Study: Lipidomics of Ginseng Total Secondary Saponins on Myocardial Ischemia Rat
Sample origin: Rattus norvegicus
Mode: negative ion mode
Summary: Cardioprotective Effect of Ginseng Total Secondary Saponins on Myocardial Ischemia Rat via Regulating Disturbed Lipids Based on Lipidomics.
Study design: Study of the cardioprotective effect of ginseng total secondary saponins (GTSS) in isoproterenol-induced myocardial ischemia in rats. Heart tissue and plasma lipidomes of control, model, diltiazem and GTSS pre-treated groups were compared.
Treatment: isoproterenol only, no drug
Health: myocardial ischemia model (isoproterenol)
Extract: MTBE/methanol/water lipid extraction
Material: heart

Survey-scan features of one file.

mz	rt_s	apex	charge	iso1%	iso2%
805.408	510	2.3e3	-	-	-
529.338	510	1.0e3	-	-	-
827.561	511	1.4e4	-	-	-
504.309	511	1.4e4	1	29	-
1033.627	511	7.0e3	1	39	-
438.299	511	6.5e3	-	-	-
572.296	511	5.3e3	-	-	-
967.617	511	5.3e3	1	65	-
528.274	511	2.5e3	-	-	-
736.479	511	1.7e3	-	-	-
529.328	511	1.4e3	-	-	-
528.381	511	1.2e3	-	-	-
528.199	511	9.3e2	-	-	-
586.315	512	8.1e3	-	-	-
828.554	512	7.8e3	1	52	-
732.271	512	7.1e3	1	36	-
612.271	512	2.7e3	-	-	-
1130.571	512	1.4e3	-	-	-
528.371	512	1.2e3	-	-	-
1000.566	513	1.0e4	1	45	-
517.255	513	7.8e3	1	30	-
598.303	513	5.3e3	-	-	-
800.259	513	3.3e3	-	-	-
995.610	513	2.6e3	-	-	-
940.645	513	2.6e3	-	-	-
528.409	513	1.5e3	-	-	-
528.257	513	1.3e3	-	-	-
1037.658	514	1.0e4	1	62	-
899.542	514	5.4e3	-	-	-
528.290	514	5.3e3	-	-	-
1128.776	514	2.0e3	-	-	-
622.333	515	1.2e4	1	26	-
529.305	515	6.4e3	-	-	-
593.364	516	8.3e3	-	-	-
966.662	516	7.1e3	1	52	-
1150.620	516	5.9e3	1	56	-
660.348	516	5.7e3	-	-	-
1050.599	516	5.1e3	-	-	-
1108.670	516	3.8e3	-	-	-
950.675	516	2.2e3	-	-	-
